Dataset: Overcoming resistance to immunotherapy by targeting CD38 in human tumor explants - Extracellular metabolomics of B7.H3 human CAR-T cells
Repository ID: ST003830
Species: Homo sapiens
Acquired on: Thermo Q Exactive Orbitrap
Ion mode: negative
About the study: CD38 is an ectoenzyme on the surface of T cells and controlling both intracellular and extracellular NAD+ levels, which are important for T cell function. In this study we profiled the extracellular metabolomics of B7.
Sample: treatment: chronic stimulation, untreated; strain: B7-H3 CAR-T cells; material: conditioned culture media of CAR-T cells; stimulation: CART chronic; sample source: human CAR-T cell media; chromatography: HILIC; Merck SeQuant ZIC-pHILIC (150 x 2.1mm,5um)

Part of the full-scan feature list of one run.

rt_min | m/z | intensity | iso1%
17.99 | 832.713 | 1.8e6 | -
17.99 | 799.728 | 1.5e6 | 48
17.99 | 852.716 | 1.4e6 | -
17.99 | 905.692 | 1.3e6 | -
17.99 | 534.813 | 9.3e5 | -
17.99 | 938.677 | 9.1e5 | -
17.99 | 621.286 | 8.6e5 | 97
17.99 | 794.730 | 8.5e5 | -
17.99 | 958.676 | 8.0e5 | -
17.99 | 780.234 | 7.5e5 | 62
17.99 | 688.765 | 7.3e5 | -
17.99 | 924.683 | 6.3e5 | -
17.99 | 100.989 | 3.7e5 | -
17.99 | 180.970 | 2.7e5 | -
18.01 | 587.797 | 2.6e6 | -
18.01 | 885.697 | 1.3e6 | -
18.01 | 662.775 | 8.6e5 | -
18.01 | 156.955 | 8.6e5 | -
18.01 | 737.418 | 6.9e5 | -
18.01 | 727.251 | 6.7e5 | 98
18.01 | 880.694 | 6.2e5 | -
18.01 | 568.303 | 6.1e5 | -
18.01 | 514.818 | 5.5e5 | -
18.01 | 122.972 | 4.5e5 | -
18.01 | 496.825 | 3.5e5 | -
18.01 | 874.708 | 3.0e5 | -
18.02 | 681.754 | 2.2e6 | 26
18.02 | 461.836 | 1.9e6 | 20
18.02 | 668.763 | 1.7e6 | -
18.02 | 701.750 | 1.4e6 | 28
18.02 | 356.374 | 1.4e6 | -
18.02 | 409.356 | 1.2e6 | -
18.02 | 302.890 | 1.2e6 | -
18.02 | 787.719 | 1.1e6 | -
18.02 | 674.269 | 7.7e5 | 93
18.02 | 860.699 | 6.4e5 | -
18.02 | 694.265 | 5.4e5 | 116
18.02 | 747.247 | 5.0e5 | 100
18.02 | 629.273 | 3.7e5 | -
18.02 | 818.716 | 3.6e5 | -
18.02 | 122.962 | 3.5e5 | -
18.02 | 240.949 | 3.1e5 | -
18.04 | 648.767 | 2.2e6 | 21
18.04 | 595.784 | 1.6e6 | 21
18.04 | 342.883 | 1.6e6 | -
18.04 | 500.823 | 1.4e6 | -
18.04 | 754.733 | 1.3e6 | -
18.04 | 376.370 | 9.8e5 | -
18.04 | 807.716 | 8.8e5 | -
18.04 | 670.762 | 7.5e5 | -
18.04 | 232.924 | 6.4e5 | -
18.04 | 893.682 | 4.8e5 | -
18.04 | 735.238 | 4.4e5 | -
18.04 | 815.702 | 4.4e5 | -
18.04 | 606.788 | 3.5e5 | -
18.04 | 690.244 | 3.3e5 | -
18.04 | 436.837 | 3.2e5 | -
18.04 | 343.881 | 3.1e5 | -
18.04 | 823.689 | 2.8e5 | -
18.06 | 856.676 | 2.3e6 | 18
18.06 | 575.788 | 1.6e6 | 26
18.06 | 962.640 | 1.6e6 | -
18.06 | 328.888 | 1.6e6 | -
18.06 | 603.771 | 1.4e6 | -
18.06 | 636.758 | 1.3e6 | 40
18.06 | 689.741 | 1.3e6 | 44
18.06 | 742.722 | 1.2e6 | 42
18.06 | 762.721 | 8.5e5 | -
18.06 | 417.343 | 8.2e5 | -
18.06 | 709.737 | 7.4e5 | -
18.06 | 790.702 | 5.8e5 | -
18.06 | 795.706 | 5.2e5 | -
18.06 | 774.729 | 4.4e5 | -
18.06 | 896.666 | 2.9e5 | -
18.06 | 359.870 | 2.5e5 | -
18.06 | 163.112 | 2.4e5 | -
18.08 | 288.895 | 2.1e6 | -
18.08 | 750.711 | 1.9e6 | 32
18.08 | 222.923 | 1.7e6 | -
18.08 | 469.823 | 1.5e6 | 20
18.08 | 684.739 | 1.1e6 | -
18.08 | 477.810 | 1.0e6 | 30
18.08 | 583.775 | 1.0e6 | 25
18.08 | 656.753 | 9.6e5 | -
18.08 | 591.762 | 8.6e5 | -
18.08 | 770.707 | 5.4e5 | -
18.08 | 179.937 | 5.0e5 | -
18.08 | 384.357 | 4.6e5 | -
18.08 | 725.711 | 4.5e5 | -
18.08 | 672.727 | 4.4e5 | -
18.08 | 364.361 | 4.2e5 | -
18.08 | 550.787 | 3.5e5 | -
18.08 | 372.877 | 3.5e5 | -
18.08 | 312.893 | 2.7e5 | -
18.08 | 874.649 | 2.6e5 | -
18.10 | 371.846 | 2.4e6 | 25
18.10 | 516.797 | 1.6e6 | -
18.10 | 872.650 | 1.3e6 | -
18.10 | 766.685 | 1.3e6 | -
18.10 | 652.732 | 8.9e5 | 45
18.10 | 697.728 | 8.5e5 | -
18.10 | 611.760 | 7.6e5 | 40
18.10 | 700.713 | 6.6e5 | -
18.10 | 978.614 | 6.5e5 | -
18.10 | 599.748 | 5.8e5 | -
18.10 | 717.724 | 5.6e5 | -
18.10 | 664.740 | 5.5e5 | -
18.10 | 394.859 | 5.2e5 | -
18.10 | 596.745 | 4.8e5 | -
18.10 | 218.926 | 4.8e5 | -
18.10 | 425.330 | 4.7e5 | -
18.10 | 622.763 | 4.3e5 | -
18.10 | 702.712 | 3.6e5 | -
18.10 | 286.896 | 3.4e5 | -
18.10 | 768.685 | 2.7e5 | -
18.10 | 890.622 | 2.6e5 | -
18.12 | 733.698 | 3.8e5 | 62
18.12 | 705.715 | 3.8e5 | 56
18.12 | 758.699 | 3.6e5 | -
18.12 | 994.587 | 3.0e5 | -
18.14 | 660.719 | 2.0e6 | 17
18.14 | 391.842 | 1.3e6 | 28
18.14 | 485.797 | 9.9e5 | 23
18.14 | 619.746 | 5.5e5 | 50
18.14 | 713.703 | 5.2e5 | -
18.14 | 673.730 | 3.4e5 | -
18.14 | 388.851 | 3.2e5 | -
18.14 | 635.720 | 3.2e5 | -
18.14 | 680.717 | 3.2e5 | -
18.14 | 206.928 | 2.8e5 | -
18.14 | 819.667 | 2.7e5 | -
18.14 | 220.944 | 2.5e5 | -
18.16 | 180.932 | 2.3e6 | -
18.16 | 594.746 | 2.0e6 | -
18.16 | 161.957 | 1.1e6 | -
18.16 | 474.805 | 1.1e6 | -
18.16 | 379.833 | 9.1e5 | 34
18.16 | 300.872 | 8.9e5 | -
18.16 | 344.862 | 8.4e5 | -
18.16 | 493.784 | 7.8e5 | 39
18.16 | 134.973 | 7.1e5 | -
18.16 | 888.623 | 6.0e5 | -
18.16 | 638.738 | 5.5e5 | -
18.16 | 399.829 | 5.4e5 | 35
18.16 | 501.771 | 5.4e5 | 48
18.16 | 410.833 | 4.7e5 | -
18.16 | 202.940 | 4.5e5 | -
18.16 | 716.686 | 4.3e5 | -
18.16 | 607.736 | 4.1e5 | -
18.16 | 654.711 | 4.1e5 | -
18.16 | 627.733 | 3.7e5 | 43
18.16 | 180.938 | 3.7e5 | -
18.16 | 721.689 | 3.6e5 | -
18.16 | 272.900 | 3.4e5 | -
18.16 | 612.720 | 3.0e5 | -
18.16 | 784.658 | 3.0e5 | -
18.16 | 741.685 | 2.7e5 | -
18.16 | 600.748 | 2.7e5 | -
18.16 | 118.963 | 2.6e5 | -
18.16 | 244.895 | 2.6e5 | -
18.16 | 372.348 | 2.4e5 | -
18.16 | 688.704 | 2.4e5 | 71
18.18 | 304.869 | 1.5e6 | -
18.18 | 440.802 | 1.4e6 | 36
18.18 | 676.694 | 1.1e6 | 23
18.18 | 532.771 | 1.1e6 | -
18.18 | 782.658 | 8.3e5 | -
18.18 | 608.734 | 2.7e5 | -
18.18 | 906.596 | 2.5e5 | -
18.18 | 387.820 | 2.5e5 | -
18.18 | 550.743 | 2.4e5 | -
18.20 | 156.952 | 2.7e6 | -
18.20 | 504.755 | 2.0e6 | -
18.20 | 570.728 | 1.9e6 | 7
18.20 | 610.722 | 9.2e5 | -
18.20 | 798.632 | 5.9e5 | -
18.20 | 426.807 | 5.3e5 | -
18.20 | 904.597 | 4.5e5 | -
18.20 | 238.897 | 4.3e5 | -
18.20 | 626.695 | 4.2e5 | -
18.20 | 668.705 | 4.1e5 | 53
18.20 | 282.887 | 3.9e5 | -
18.20 | 615.724 | 3.7e5 | -
18.20 | 920.570 | 3.6e5 | -
18.20 | 684.681 | 3.2e5 | -
18.20 | 816.604 | 2.7e5 | -
18.20 | 729.676 | 2.5e5 | -
18.20 | 643.707 | 2.4e5 | -
18.22 | 72.970 | 2.6e6 | -
18.22 | 586.702 | 8.6e5 | -
18.22 | 692.668 | 7.4e5 | -
18.22 | 162.947 | 6.9e5 | -
18.22 | 506.753 | 5.4e5 | -
18.22 | 564.720 | 4.2e5 | -
18.22 | 442.781 | 3.9e5 | -
18.22 | 522.727 | 3.8e5 | -
18.22 | 814.606 | 3.7e5 | -
18.22 | 732.660 | 3.2e5 | -
18.22 | 623.711 | 2.7e5 | -
18.22 | 420.799 | 2.7e5 | -
18.22 | 509.758 | 2.6e5 | -
18.22 | 936.543 | 2.6e5 | -
18.22 | 117.963 | 2.5e5 | -
18.22 | 708.642 | 2.4e5 | -
18.24 | 548.745 | 8.1e5 | -
18.24 | 97.984 | 5.4e5 | -
18.24 | 196.906 | 5.2e5 | -
18.24 | 360.835 | 4.2e5 | -
18.24 | 404.825 | 4.0e5 | -
18.26 | 141.973 | 7.6e5 | -
18.26 | 588.699 | 4.1e5 | -
18.26 | 456.776 | 2.9e5 | -
18.26 | 670.684 | 2.6e5 | -
18.28 | 358.799 | 2.7e6 | -
18.28 | 154.915 | 1.6e6 | -
18.28 | 320.843 | 1.1e6 | -
18.28 | 360.797 | 7.5e5 | -
18.28 | 520.729 | 7.2e5 | -
18.28 | 119.001 | 5.6e5 | -
18.28 | 602.675 | 3.4e5 | -
18.28 | 294.825 | 3.1e5 | -
18.28 | 496.710 | 2.7e5 | -
18.29 | 118.957 | 1.7e6 | -
18.29 | 292.827 | 1.2e6 | -
18.29 | 480.737 | 1.1e6 | -
18.29 | 216.915 | 8.3e5 | -
18.29 | 414.765 | 7.4e5 | -
18.29 | 482.735 | 4.3e5 | -
18.29 | 416.763 | 3.2e5 | -
18.29 | 260.905 | 3.0e5 | -
18.29 | 322.841 | 3.0e5 | -
18.29 | 156.913 | 2.8e5 | -
18.29 | 177.931 | 2.8e5 | -
18.29 | 830.580 | 2.7e5 | -
18.31 | 336.817 | 4.7e5 | -
18.31 | 374.773 | 3.8e5 | -
18.51 | 116.928 | 4.0e5 | -
18.65 | 94.993 | 8.7e5 | -
18.79 | 101.024 | 1.2e6 | -
18.79 | 416.841 | 9.0e5 | 6
18.79 | 456.834 | 3.8e5 | -
19.09 | 83.025 | 3.7e5 | -
19.19 | 683.270 | 1.3e6 | -
19.29 | 334.896 | 1.6e6 | -
19.29 | 400.868 | 1.3e6 | -
19.29 | 268.924 | 1.0e6 | -
19.29 | 294.903 | 1.0e6 | -
19.29 | 440.860 | 4.9e5 | -
19.29 | 684.273 | 3.8e5 | -
19.29 | 347.885 | 3.2e5 | -
19.35 | 94.993 | 9.7e5 | -
19.35 | 128.035 | 9.2e5 | -
19.47 | 94.993 | 1.1e6 | -
19.65 | 94.993 | 1.1e6 | -
19.71 | 128.035 | 8.9e5 | -
19.85 | 94.993 | 1.2e6 | -
19.89 | 95.980 | 6.7e5 | -
